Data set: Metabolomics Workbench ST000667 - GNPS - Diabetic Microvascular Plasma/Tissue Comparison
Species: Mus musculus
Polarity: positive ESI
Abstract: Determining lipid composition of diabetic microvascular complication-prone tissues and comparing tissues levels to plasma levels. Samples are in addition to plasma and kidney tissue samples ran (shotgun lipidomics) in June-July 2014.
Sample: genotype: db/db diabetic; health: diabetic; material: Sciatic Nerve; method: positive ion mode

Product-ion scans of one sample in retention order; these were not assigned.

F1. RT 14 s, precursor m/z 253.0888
59.0630 (34)
116.9683 (63)
134.9791 (5)
195.0359 (100)
253.0895 (11)

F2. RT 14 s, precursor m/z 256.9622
98.9761 (42)
112.9256 (4)
113.9497 (4)
116.9864 (3)
130.9319 (3)
136.9306 (10)
152.9295 (4)
154.9323 (3)
172.9451 (7)
196.9200 (15)
196.9514 (4)
197.0484 (4)
214.9186 (3)
256.9628 (100)

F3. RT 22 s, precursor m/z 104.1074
58.0644 (76)
59.0721 (6)
60.0798 (100)

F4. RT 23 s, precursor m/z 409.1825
112.8956 (21)
114.8937 (37)
136.9400 (15)
138.9389 (5)
210.8730 (7)
212.8702 (19)
212.9726 (5)
234.9179 (7)
236.9175 (3)
268.8315 (3)
308.8485 (8)
310.8465 (69)
310.9439 (3)
409.1836 (100)

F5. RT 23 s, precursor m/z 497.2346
136.9398 (89)
218.9431 (57)
234.9174 (39)
300.9464 (30)
316.9207 (100)
332.8946 (19)
398.9232 (30)
414.8994 (8)
497.2347 (42)

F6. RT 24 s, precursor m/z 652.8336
112.8953 (42)
136.9378 (23)
234.9177 (30)
260.7618 (26)
284.8034 (27)
292.8766 (90)
308.8490 (43)
358.7401 (28)
456.7106 (61)
456.8860 (26)
472.8560 (33)
554.6920 (85)
554.8580 (45)
652.8290 (100)

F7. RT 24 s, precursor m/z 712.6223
136.9418 (36)
262.7530 (33)
268.8330 (28)
284.7999 (63)
286.8170 (43)
292.8706 (35)
294.8743 (49)
430.8481 (28)
442.7314 (57)
516.6741 (46)
564.6459 (32)
614.6312 (41)
614.6554 (51)
712.6237 (100)

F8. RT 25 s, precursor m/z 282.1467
112.8978 (3)
123.1174 (8)
124.1214 (8)
125.0220 (6)
145.0636 (1)
180.9816 (5)
200.0662 (38)
207.9903 (15)
209.1391 (9)
212.1261 (43)
264.1596 (2)
265.1767 (18)
282.1480 (100)

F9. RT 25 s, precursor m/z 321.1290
94.9342 (5)
96.9344 (5)
112.8937 (4)
114.8965 (3)
138.9376 (29)
140.9378 (11)
220.9430 (10)
222.9374 (6)
222.9647 (4)
238.9099 (8)
238.9332 (4)
244.7890 (3)
248.1624 (5)
321.1316 (100)

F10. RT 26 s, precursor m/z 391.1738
112.8961 (73)
136.9401 (12)
149.0215 (3)
234.9274 (3)
292.8767 (100)
293.0478 (5)
293.0892 (7)
293.1660 (3)
308.8423 (3)
330.9435 (3)
374.2464 (25)
391.1752 (60)

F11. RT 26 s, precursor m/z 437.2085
112.8969 (5)
114.8928 (4)
136.9391 (7)
166.9541 (4)
178.8774 (5)
256.9047 (8)
338.8703 (17)
339.1700 (5)
350.8956 (4)
354.8830 (6)
355.1238 (8)
377.1684 (6)
392.9445 (11)
437.2095 (100)

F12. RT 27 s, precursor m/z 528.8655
136.9395 (66)
176.8749 (11)
234.9161 (100)
272.9421 (4)
332.8936 (96)
430.8657 (12)
528.8680 (8)

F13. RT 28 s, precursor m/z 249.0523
112.8966 (3)
114.8953 (5)
133.0623 (4)
155.1165 (9)
166.9489 (23)
249.0520 (100)

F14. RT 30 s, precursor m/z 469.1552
112.8973 (6)
160.9013 (15)
207.0549 (4)
225.0765 (13)
236.8725 (4)
272.9476 (14)
365.0199 (22)
371.1011 (11)
371.1310 (28)
409.1856 (12)
469.1531 (100)

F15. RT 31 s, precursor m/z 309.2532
123.1179 (12)
125.0704 (4)
170.1166 (4)
209.1283 (7)
218.1297 (8)
236.1660 (24)
292.2013 (100)
309.2549 (80)

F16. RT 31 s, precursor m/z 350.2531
59.0626 (29)
95.0868 (2)
207.1210 (4)
266.1508 (2)
277.1433 (6)
279.2301 (4)
292.2056 (6)
308.1940 (9)
318.1741 (3)
332.1925 (4)
332.2118 (5)
333.2011 (23)
333.2673 (3)
350.2568 (100)

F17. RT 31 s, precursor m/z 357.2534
81.0731 (2)
84.0830 (1)
123.1181 (10)
138.9351 (2)
145.1022 (2)
173.1012 (4)
201.0911 (11)
259.1065 (5)
284.1638 (23)
296.9222 (3)
322.1945 (4)
322.2464 (1)
340.2351 (13)
357.2505 (100)

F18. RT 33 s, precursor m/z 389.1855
103.0561 (3)
105.0707 (53)
106.0727 (31)
107.0792 (13)
116.9675 (20)
121.0676 (6)
195.0355 (78)
202.1886 (4)
292.2065 (7)
371.0561 (33)
372.2220 (3)
372.2508 (13)
389.1861 (100)

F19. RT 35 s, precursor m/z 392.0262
271.9387 (9)
359.2305 (7)
374.2476 (100)
375.2517 (18)
376.2566 (42)

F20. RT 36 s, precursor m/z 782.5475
292.2002 (5)
368.2768 (25)
376.2597 (64)
377.2605 (11)
378.2703 (11)
390.2741 (100)
393.2869 (36)
394.2737 (4)
396.2249 (13)
398.2565 (5)
404.2059 (5)
407.3014 (98)
765.5362 (18)
782.5565 (16)

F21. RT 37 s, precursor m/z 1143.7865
376.2602 (53)
393.2870 (100)
751.5121 (30)
768.5381 (77)
1143.7909 (16)

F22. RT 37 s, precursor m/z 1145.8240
376.2599 (60)
377.2633 (55)
378.2659 (15)
393.2871 (100)
394.2897 (97)
395.2927 (32)
751.5143 (7)
752.5149 (27)
753.5184 (27)
768.5375 (28)
769.5417 (84)
770.5449 (88)

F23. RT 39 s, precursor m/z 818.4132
119.0858 (9)
135.0817 (5)
281.1378 (5)
387.1794 (20)
404.2082 (15)
415.2106 (100)
432.2379 (45)
443.2664 (3)
818.4149 (18)

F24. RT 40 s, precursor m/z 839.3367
425.1358 (24)
453.1666 (100)
839.3382 (12)

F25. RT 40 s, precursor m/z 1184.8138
434.3127 (100)
809.5652 (30)
1184.8167 (13)

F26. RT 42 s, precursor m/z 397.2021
119.0863 (45)
149.0231 (9)
216.9470 (22)
234.9572 (19)
256.9633 (51)
274.9746 (17)
276.9440 (9)
294.9579 (10)
295.0385 (20)
329.0066 (20)
338.9781 (13)
379.2728 (52)
380.2719 (100)
397.1976 (48)

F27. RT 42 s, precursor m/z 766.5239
374.2427 (13)
376.2594 (100)
393.2866 (52)
749.4941 (11)
766.5186 (8)

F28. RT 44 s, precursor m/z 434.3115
59.0629 (13)
119.0854 (5)
120.0883 (3)
121.0927 (1)
135.0806 (2)
136.0843 (1)
282.1420 (1)
283.1430 (1)
318.1856 (1)
374.2432 (9)
376.2590 (2)
417.2178 (16)
434.3124 (100)

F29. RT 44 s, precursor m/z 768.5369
376.2594 (100)
393.2859 (54)
751.5112 (8)
768.5345 (17)

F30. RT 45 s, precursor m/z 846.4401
119.0862 (10)
281.1398 (7)
376.2565 (4)
415.2122 (100)
432.2372 (47)
846.4437 (23)

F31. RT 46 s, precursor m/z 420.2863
59.0636 (8)
223.1275 (3)
235.1512 (3)
252.1689 (19)
292.2090 (3)
313.0062 (6)
318.2184 (4)
319.2171 (10)
336.2259 (63)
362.2778 (8)
376.2462 (3)
376.2627 (8)
403.2756 (17)
420.2896 (100)

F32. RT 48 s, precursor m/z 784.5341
370.2948 (4)
376.2584 (100)
392.2521 (42)
393.2846 (66)
409.2802 (4)
767.4996 (13)
784.5227 (14)

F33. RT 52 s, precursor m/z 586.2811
116.9683 (11)
195.0364 (88)
392.2489 (14)
434.2531 (6)
478.3200 (15)
586.2803 (100)

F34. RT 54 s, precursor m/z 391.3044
59.0628 (19)
116.9679 (3)
123.1164 (5)
149.0237 (33)
195.0404 (3)
197.0390 (4)
222.1339 (4)
306.1841 (5)
317.1684 (3)
318.2422 (10)
331.1786 (4)
373.2322 (21)
374.2444 (77)
391.3079 (100)

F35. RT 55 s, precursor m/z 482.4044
89.0594 (13)
133.0831 (22)
177.1093 (8)
195.0385 (10)
225.0589 (5)
283.1748 (81)
288.2520 (28)
385.2853 (11)
385.2997 (16)
465.2470 (8)
465.3888 (31)
482.4040 (100)

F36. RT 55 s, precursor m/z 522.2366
260.9922 (8)
337.0226 (11)
393.0847 (42)
449.1480 (100)
505.2172 (8)
522.2358 (11)

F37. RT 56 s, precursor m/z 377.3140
123.1201 (8)
195.0377 (5)
196.9182 (4)
238.1829 (5)
256.9663 (100)
257.1899 (4)
274.9768 (28)
292.9931 (5)
293.2090 (9)
303.1860 (4)
303.1998 (9)
304.2269 (28)
317.0265 (6)
377.3181 (78)

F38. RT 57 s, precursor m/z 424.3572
59.0631 (7)
133.0860 (18)
149.0226 (10)
167.0357 (7)
230.2471 (22)
239.1512 (29)
365.1388 (8)
388.2971 (5)
389.2739 (11)
407.2514 (11)
407.2699 (14)
407.3245 (6)
407.3458 (20)
424.3559 (100)

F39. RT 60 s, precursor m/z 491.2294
59.0618 (28)
174.9501 (5)
195.0327 (6)
392.2495 (8)
491.2259 (100)

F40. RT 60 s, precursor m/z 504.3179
57.0739 (3)
71.0856 (5)
133.0854 (13)
177.1110 (10)
239.1479 (13)
407.3334 (100)
424.3597 (71)
424.3861 (7)
504.3159 (18)

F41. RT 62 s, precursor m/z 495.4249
59.0612 (6)
86.0963 (5)
184.0742 (40)
185.0754 (12)
195.0374 (20)
345.1940 (14)
374.9449 (17)
434.2543 (48)
435.1920 (5)
437.1933 (10)
437.3778 (8)
478.3211 (100)

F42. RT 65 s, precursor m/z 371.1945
59.0626 (100)
116.9689 (4)
195.0360 (8)
268.2638 (28)
329.0124 (4)
335.3052 (3)
371.1976 (36)

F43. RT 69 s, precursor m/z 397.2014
119.0832 (19)
133.0640 (13)
135.0798 (13)
149.0273 (27)
207.0995 (27)
214.9506 (13)
216.9513 (31)
234.9606 (19)
256.9622 (75)
256.9842 (13)
263.1232 (31)
263.1389 (13)
337.2118 (10)
397.1973 (100)

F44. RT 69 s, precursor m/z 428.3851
59.0645 (40)
175.0146 (3)
307.9735 (35)
367.9449 (4)
428.3843 (100)

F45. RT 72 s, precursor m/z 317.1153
59.0640 (2)
67.0569 (3)
98.9766 (9)
136.9315 (1)
155.0891 (4)
196.9199 (15)
196.9559 (4)
256.9634 (30)
274.9756 (15)
300.1870 (3)
300.2861 (5)
317.1146 (100)

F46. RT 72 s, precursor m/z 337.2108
59.0629 (100)
216.9501 (10)
234.9598 (7)
279.0923 (18)
337.2095 (14)

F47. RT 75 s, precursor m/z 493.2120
116.9686 (4)
119.0863 (6)
350.9738 (5)
364.1891 (5)
375.1366 (52)
415.1633 (30)
433.2750 (11)
476.2986 (4)
493.2172 (100)

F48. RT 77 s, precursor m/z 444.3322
57.0718 (12)
59.0647 (5)
121.0623 (20)
165.0867 (25)
175.9099 (8)
209.1172 (22)
277.2122 (11)
315.1790 (100)
347.3101 (4)
427.3016 (87)
427.3353 (18)
444.3272 (90)

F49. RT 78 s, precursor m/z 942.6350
133.0848 (1)
175.1059 (1)
177.1112 (5)
291.2241 (2)
925.6001 (16)
942.6332 (100)

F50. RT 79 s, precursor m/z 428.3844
59.0623 (46)
100.1116 (5)
386.2579 (12)
393.2345 (6)
428.3826 (100)

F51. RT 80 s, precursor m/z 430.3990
59.0634 (50)
85.0280 (4)
144.1037 (5)
395.3490 (6)
413.2728 (16)
413.3073 (10)
413.3474 (28)
430.4021 (100)

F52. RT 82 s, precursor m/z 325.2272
100.1166 (2)
119.0745 (5)
124.1161 (17)
176.1083 (55)
176.1235 (8)
176.9571 (7)
180.1750 (3)
208.1656 (12)
208.1805 (17)
223.1447 (27)
279.2774 (6)
307.2686 (7)
308.2659 (9)
325.2251 (100)

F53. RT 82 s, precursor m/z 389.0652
116.9681 (28)
134.9795 (5)
195.0358 (100)
371.0508 (12)
389.0708 (4)

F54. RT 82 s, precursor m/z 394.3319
133.0872 (4)
195.1228 (10)
293.0007 (5)
293.2102 (3)
294.1950 (5)
302.1878 (6)
303.1850 (4)
351.3421 (4)
376.2492 (6)
377.2628 (100)
377.3244 (5)
394.3301 (92)

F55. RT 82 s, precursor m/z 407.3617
123.1162 (7)
149.0439 (6)
207.0301 (6)
208.0344 (14)
224.0661 (12)
260.9489 (6)
268.2241 (9)
282.0435 (11)
282.0587 (12)
298.0827 (11)
300.0562 (7)
334.2734 (25)
390.1071 (9)
407.3642 (100)

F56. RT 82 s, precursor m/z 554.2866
354.2648 (3)
413.2681 (100)
493.2509 (3)
554.2844 (66)

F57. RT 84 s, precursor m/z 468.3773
85.0282 (4)
133.0854 (6)
177.1098 (3)
274.2682 (6)
274.2955 (2)
283.1766 (19)
339.2830 (10)
339.3013 (5)
468.3766 (100)

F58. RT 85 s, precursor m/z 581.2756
59.0630 (8)
59.0708 (3)
133.0838 (2)
354.9044 (3)
374.8724 (6)
398.9006 (3)
438.9168 (1)
458.9143 (6)
461.1570 (4)
501.3662 (2)
501.3811 (14)
521.1220 (3)
536.8630 (3)
581.2778 (100)

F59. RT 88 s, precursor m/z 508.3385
104.1086 (3)
184.0715 (20)
195.0419 (3)
196.0461 (3)
314.2525 (2)
367.2884 (3)
437.1515 (3)
448.1474 (3)
450.3527 (3)
490.3452 (3)
491.2333 (28)
491.2957 (3)
506.7253 (3)
508.3340 (100)

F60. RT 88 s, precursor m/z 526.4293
89.0613 (10)
133.0839 (7)
195.0406 (6)
327.2007 (45)
340.2927 (6)
341.3005 (31)
385.2660 (36)
405.9440 (6)
466.2032 (17)
467.2322 (5)
477.8532 (5)
508.2954 (12)
509.3989 (13)
526.4278 (100)
